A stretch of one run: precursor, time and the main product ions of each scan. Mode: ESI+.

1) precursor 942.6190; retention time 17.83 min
627.4453: 9999
315.9871: 7572
783.5619: 1583
628.4919: 1544
315.1797: 443

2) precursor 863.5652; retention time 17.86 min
603.5953: 9999
577.4630: 9604
845.5370: 7348
678.7165: 6747
579.3181: 6703
644.9003: 5302
227.0898: 4404
524.4467: 3901
830.7138: 3693
852.6382: 3027
696.1924: 2966
602.3480: 2408
586.7648: 1816
804.0566: 1782
267.2493: 1734
713.3222: 1645
465.2212: 1617
304.1024: 1567
453.4393: 1550
805.8214: 1544
240.9426: 1521
413.3203: 1382
313.2414: 1368
605.5668: 1328
648.5031: 1227
643.3616: 1206
443.6945: 1147
657.6453: 1066

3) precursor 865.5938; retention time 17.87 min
680.6656: 9999
847.6462: 1808
610.0892: 788
809.3553: 784
848.7150: 774
649.5964: 744
604.7596: 642
517.8212: 593
833.5231: 558
577.6931: 546
343.3979: 498
578.8802: 489
628.7194: 475
846.9185: 464

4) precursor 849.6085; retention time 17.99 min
791.5120: 9999
227.1461: 2673
650.5429: 1888
255.1721: 1579
222.0125: 1446
790.1469: 1071
737.6274: 948
849.6154: 928
748.2994: 893
582.2487: 678
831.3510: 583
718.5917: 581
628.3318: 553
199.1886: 521
283.3215: 456
658.2155: 409

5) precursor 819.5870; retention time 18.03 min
184.0737: 9999
222.0147: 1611
185.0772: 1060
120.9672: 508

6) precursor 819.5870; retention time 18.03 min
184.0499: 9999
718.4747: 4458
221.9248: 3803
565.2938: 2605
627.5762: 2588
603.5795: 2248
801.9269: 1590
578.4232: 1380
605.5023: 1306
184.9679: 1280
761.5090: 1229
699.5827: 1121
717.8004: 1094
222.8632: 1059
760.6390: 1048
628.7159: 1045
620.5157: 1011
719.1425: 970
808.3246: 894
221.0231: 851
642.0375: 850
787.6483: 827
756.6444: 812
732.6691: 690
800.8262: 687
576.5148: 679
784.5918: 676
315.0312: 675

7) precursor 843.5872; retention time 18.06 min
825.7260: 9999
756.4597: 8414
480.3820: 6765
805.4403: 5641
324.3447: 5592
558.9200: 5309
578.6277: 5196
240.7500: 4587
310.2846: 4352
744.8715: 4072
505.6942: 3653
234.0928: 3630
291.2320: 3627
510.3174: 3605
311.3644: 3495
249.0751: 3482
545.4568: 3386
451.4260: 3347
745.7005: 3250
174.1852: 3197
289.1983: 3083
789.0468: 2899
498.3524: 2780
586.6787: 2762
642.6901: 2677
572.5222: 2632
754.6229: 2350
741.8526: 2248

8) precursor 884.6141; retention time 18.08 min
627.5124: 9999
258.0117: 2971
628.6022: 2815
783.6077: 1886
279.9884: 1354
782.8124: 573

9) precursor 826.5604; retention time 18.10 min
627.5435: 9999
739.5347: 1528
641.6211: 1299
725.5582: 757

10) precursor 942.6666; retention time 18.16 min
924.9000: 9999
828.5244: 9303
316.1359: 7149
743.9794: 7084
884.6022: 6736
706.4664: 6313
729.9099: 6129
280.1666: 4589
627.7652: 4355
477.4108: 4159
806.5372: 4039
549.1295: 3865
925.7144: 3783
937.2078: 3736
601.7955: 3671
855.6691: 3507
371.2370: 3206
373.0552: 3007
524.2947: 2910
738.6727: 2651
628.7135: 2484
597.6522: 2389
504.4745: 2358
303.2724: 2332
332.2416: 2137
596.7326: 1990
572.4990: 1885
554.3780: 1750

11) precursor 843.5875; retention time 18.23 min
756.6445: 9999
636.5751: 8640
581.3677: 7953
825.6500: 7833
629.6444: 6804
742.6198: 6423
512.2442: 6372
377.9073: 5170
670.6279: 4926
655.6011: 4891
502.1890: 4366
807.4982: 4042
549.5408: 3811
461.4573: 3701
716.7501: 3135
624.6036: 3101
658.4945: 2959
530.2935: 2916
241.0728: 2902
603.6047: 2767
465.2958: 2764
830.6376: 2680
625.5760: 2629
309.3092: 2410
826.6432: 2402
800.5991: 2383
749.1683: 2329
247.2282: 2287

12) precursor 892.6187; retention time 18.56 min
257.9853: 9999
635.6088: 7216
791.5164: 4148
707.6684: 3816
875.5036: 2571
874.7849: 2373
651.6037: 2218
636.6264: 2167
693.5691: 1979
733.4564: 1658
834.6026: 1482
307.1259: 1382
309.2842: 1379
352.3339: 1271
577.4985: 1271
434.3952: 1244
629.5786: 1214
599.5921: 1106
593.5303: 1087
587.6088: 1058
627.4186: 1055
873.6530: 1041
591.3259: 1030
832.0526: 1008
769.3959: 940
853.0068: 930
860.7580: 911
806.5955: 901

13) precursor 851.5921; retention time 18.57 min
666.6020: 9999
842.6805: 8522
764.4639: 7016
772.4218: 5724
833.7925: 3973
686.4797: 3514
385.3341: 3297
740.6845: 3060
630.5118: 2913
746.0883: 2798
710.4257: 2765
687.9158: 2719
833.0616: 2495
510.7797: 2333
698.4182: 2309
564.2979: 2306
828.9896: 2304
685.4955: 2202
777.8873: 2158
537.4908: 2083
717.7856: 2083
693.4135: 2062
770.1152: 2011
816.7239: 1998
745.4212: 1992
606.6158: 1982
549.5601: 1837
471.3771: 1777

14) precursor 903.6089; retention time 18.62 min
767.6564: 9999
868.5190: 8573
885.7747: 6542
736.6353: 4724
816.7344: 4523
694.6143: 4145
481.3990: 3493
643.6318: 3452
844.5845: 3278
845.6368: 3076
311.1031: 3069
838.3212: 2866
511.2087: 2661
859.8566: 2632
576.5573: 2575
829.8781: 2527
561.4268: 2524
673.3378: 2466
783.7848: 2441
624.5193: 2243
641.7115: 2243
346.3381: 2241
800.6485: 2180
762.8040: 2093
451.8604: 2081
469.1063: 1952
748.6007: 1925
655.5529: 1898

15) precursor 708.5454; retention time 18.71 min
184.0742: 9999
185.0777: 2727
186.0785: 1241

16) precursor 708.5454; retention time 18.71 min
184.0360: 9999
185.0205: 3037
186.0197: 1429

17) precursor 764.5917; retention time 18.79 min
623.5815: 9999
184.0898: 7626
706.6730: 4018
524.5217: 837
591.6870: 795

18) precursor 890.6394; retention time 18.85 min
707.5778: 9999
705.5995: 9145
635.4398: 2285
625.5891: 2237
832.6514: 2106
706.3843: 2044
325.1981: 1924
408.3822: 1529
467.5147: 1382
307.1682: 1128
333.2160: 1079
329.2930: 895
184.0734: 876
313.3198: 850
831.2672: 805
304.2372: 799
208.9818: 743
502.1108: 695
831.9202: 684
308.7141: 561
609.6095: 482
815.7094: 453
858.5681: 439
606.3511: 416

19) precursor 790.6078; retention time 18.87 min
649.5400: 9999
184.0452: 1865
732.6182: 1798
605.5989: 1529
610.5629: 660
617.7185: 520

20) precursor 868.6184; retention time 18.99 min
611.6403: 9999
258.0574: 6635
851.6081: 2959
727.5805: 2673
476.4760: 1638
767.6501: 1575
352.4080: 1510
309.3779: 1435
612.5471: 1337
610.7647: 1214
542.2070: 1184
810.4089: 1067
850.3991: 925
842.7473: 854
564.2844: 762
240.2221: 734
586.6069: 672
593.7665: 652
362.4325: 637
811.8428: 622
320.0625: 622
450.4294: 594
504.5374: 583
510.5214: 556
361.4298: 484
582.5364: 475
836.6226: 475
681.8373: 427

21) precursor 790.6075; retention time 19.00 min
732.5120: 9999
184.0270: 6874
649.5997: 1354
524.3845: 853
617.7383: 690
605.5834: 594

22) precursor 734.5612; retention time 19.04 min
184.0261: 9999
185.0281: 2895
186.0185: 1071

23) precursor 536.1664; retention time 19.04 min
299.0627: 9999
415.0380: 4724
149.0453: 4260
281.0520: 4187
344.9776: 1866
167.0561: 1788
359.0296: 1661
223.0644: 1023
221.0851: 797
239.0958: 751
341.0187: 642

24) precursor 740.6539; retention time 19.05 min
184.0739: 9999
185.0775: 2571
186.0782: 1095

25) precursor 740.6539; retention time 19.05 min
184.0125: 9999
185.0054: 3020
722.7491: 1759
186.0014: 933

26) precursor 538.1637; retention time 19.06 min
301.0603: 9999
417.0359: 7792
299.0624: 7773
149.0453: 6567
283.0493: 4340
300.0633: 4089
281.0519: 3457
167.0560: 2590
346.9753: 2519
361.0274: 2236
282.0525: 1723
151.0420: 1592
416.0387: 1406
150.0450: 1092
415.0379: 1089
223.0645: 1068
344.9777: 1020
505.1067: 915
239.0960: 889
221.0845: 884
343.0167: 861
359.0287: 795
169.0520: 735
360.0301: 689
345.9779: 668
225.0622: 589
241.0932: 561
91.0575: 512

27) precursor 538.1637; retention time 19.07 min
521.0579: 9999
505.0949: 4541
283.0432: 1432
281.0884: 1124
282.0968: 621

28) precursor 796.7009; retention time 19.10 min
184.0732: 9999
737.5023: 2939
361.3278: 1677
738.6437: 1559
778.3596: 1158
779.7277: 995
338.2759: 828
436.2401: 669
289.2326: 660
303.3496: 605
362.2256: 591
679.8233: 459
610.6533: 420

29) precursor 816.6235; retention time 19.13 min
631.5226: 9999
758.4240: 4172
630.6003: 2121
629.5807: 1798
675.5477: 1720
184.0667: 628
704.7367: 470

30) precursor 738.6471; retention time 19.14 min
184.0562: 9999
185.0845: 1576
721.7142: 1512

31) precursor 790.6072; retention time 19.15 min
649.6129: 9999
732.5346: 8246
605.5859: 5522
184.0821: 3798
604.7946: 515
524.3495: 473

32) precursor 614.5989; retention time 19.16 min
307.3731: 9999
308.3207: 1625
336.3888: 1232

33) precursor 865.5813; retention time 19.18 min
680.6453: 9999
734.7163: 4502
847.9077: 4333
733.8410: 4006
605.5199: 1795
805.6384: 1498
314.7047: 1380
679.5232: 1344
848.7557: 1306
846.8870: 1232
335.3024: 1214
581.3267: 1067
584.5514: 1035
626.5784: 921
609.4627: 881
184.1950: 822
526.2525: 790
559.5585: 770
698.3327: 753
481.5335: 705
259.1820: 674
828.4595: 597
611.5132: 596
583.5190: 590
693.4420: 566
806.6226: 558
767.6891: 557
570.6780: 534

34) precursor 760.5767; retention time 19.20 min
184.0315: 9999
185.0359: 2925
701.5504: 2059
186.0435: 652

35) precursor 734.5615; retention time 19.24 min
183.9940: 9999
185.0126: 2898
186.0083: 1141

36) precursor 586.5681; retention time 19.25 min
307.2928: 9999
279.2439: 9007
280.2185: 1123
308.2465: 1080

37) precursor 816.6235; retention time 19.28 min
631.6674: 9999
758.6370: 6816
675.5858: 2968
629.6688: 1738
630.5864: 1644
184.0910: 1599
757.6971: 1191
757.0280: 578
309.2806: 574
389.3840: 445

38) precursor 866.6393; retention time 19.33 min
681.5596: 9999
309.2277: 2129
808.5443: 1485
849.5909: 1473
303.3271: 1387
725.4799: 1070
606.6663: 851
827.2068: 710
809.4247: 695
735.6567: 677
527.4496: 637
545.2138: 627
237.9039: 603
761.4324: 552
768.5378: 521
733.7690: 414

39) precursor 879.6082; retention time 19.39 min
792.6130: 9999
720.1511: 5229
227.0020: 4030
861.7143: 3767
330.0416: 3479
309.3537: 3127
732.5553: 3091
505.7736: 3071
443.3460: 2702
406.4404: 1931
284.1819: 1910
624.1092: 1910
305.0295: 1772
613.2790: 1410
607.6240: 1327
713.6285: 1305
414.2119: 1302
184.0319: 1219
619.5961: 1201
730.7153: 1058
297.2661: 1023
597.5217: 990
614.8505: 949
482.4316: 861
255.0428: 780
310.2042: 643
862.6251: 612
820.5672: 588

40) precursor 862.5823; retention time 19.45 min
759.6817: 9999
780.5832: 8715
803.6669: 7460
655.7051: 6811
677.7072: 5551
311.3196: 5180
758.7237: 3764
781.7530: 3056
668.2096: 2793
845.5639: 2473
764.6440: 2225
788.8862: 2132
700.1319: 2035
524.2852: 1839
659.3568: 1643
190.1102: 1608
750.2369: 1553
804.5706: 1443
732.7555: 1428
554.7389: 1417
283.2376: 1416
576.4888: 1385
477.4876: 1366
844.5518: 1301
526.3505: 1128
721.7740: 1106
502.5906: 1061
216.0951: 1026

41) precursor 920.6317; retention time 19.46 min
605.5114: 9999
315.9835: 8319
606.5492: 4401
903.3616: 1322
920.6290: 962
761.4426: 776
293.0792: 456
638.5510: 422

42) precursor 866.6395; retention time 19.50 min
681.6263: 9999
309.2970: 1737
303.2118: 1229
806.6040: 976
768.4121: 831
680.8300: 695
782.9513: 641
228.8083: 600
848.4839: 575
578.4659: 489
831.4654: 481
808.6691: 424
541.5399: 417

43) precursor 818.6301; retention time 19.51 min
633.6226: 9999
184.0202: 6557
760.5927: 6064
759.3871: 3347
677.6334: 2634
632.6636: 1781
800.5716: 1660
631.6090: 1511
806.2960: 804
720.5372: 751
808.6699: 706
741.6390: 679
780.5999: 606
635.7312: 571
605.7324: 528
676.7126: 444
540.2791: 412

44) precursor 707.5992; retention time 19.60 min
184.0741: 9999
185.0777: 2824
186.0785: 1116

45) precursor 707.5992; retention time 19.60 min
183.9899: 9999
184.9706: 3518
185.9708: 1551
689.5969: 862

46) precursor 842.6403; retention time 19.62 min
657.6215: 9999
183.9792: 9325
701.5422: 4834
656.7897: 2307
783.5444: 1749
237.9917: 1490
784.6144: 957
227.1954: 901
744.7236: 858
255.1592: 790
558.2521: 790
748.7384: 693
741.5585: 687
526.5920: 651
655.6773: 568
810.4859: 525
490.4207: 480
659.6053: 440
643.3798: 429
544.4160: 420

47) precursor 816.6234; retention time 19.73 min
631.5563: 9999
184.0000: 7460
675.5277: 2646
550.3026: 1168
758.6143: 589
630.6721: 496

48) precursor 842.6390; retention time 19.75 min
701.6725: 9999
783.4908: 5556
657.5973: 3645
184.0381: 1174
560.3283: 1035
741.5884: 823
824.7281: 812
810.6998: 797
227.1494: 736
656.6521: 676
558.4641: 675
784.6408: 444
748.7441: 423
659.5982: 402

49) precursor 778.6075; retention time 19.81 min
184.0742: 9999
605.5530: 3081
637.5195: 2284

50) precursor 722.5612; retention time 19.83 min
184.0739: 9999
185.0775: 2495
186.0783: 1130

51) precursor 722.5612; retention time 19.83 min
184.0106: 9999
184.9904: 3584
185.9877: 1329
364.2253: 562

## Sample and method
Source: Homo sapiens
MS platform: LTQ Orbitrap Velos
Strain: HEK293T-ACE2
Treatment: SARS-CoV-2 infection (USA-WA1/2020)
Material: cells
Study: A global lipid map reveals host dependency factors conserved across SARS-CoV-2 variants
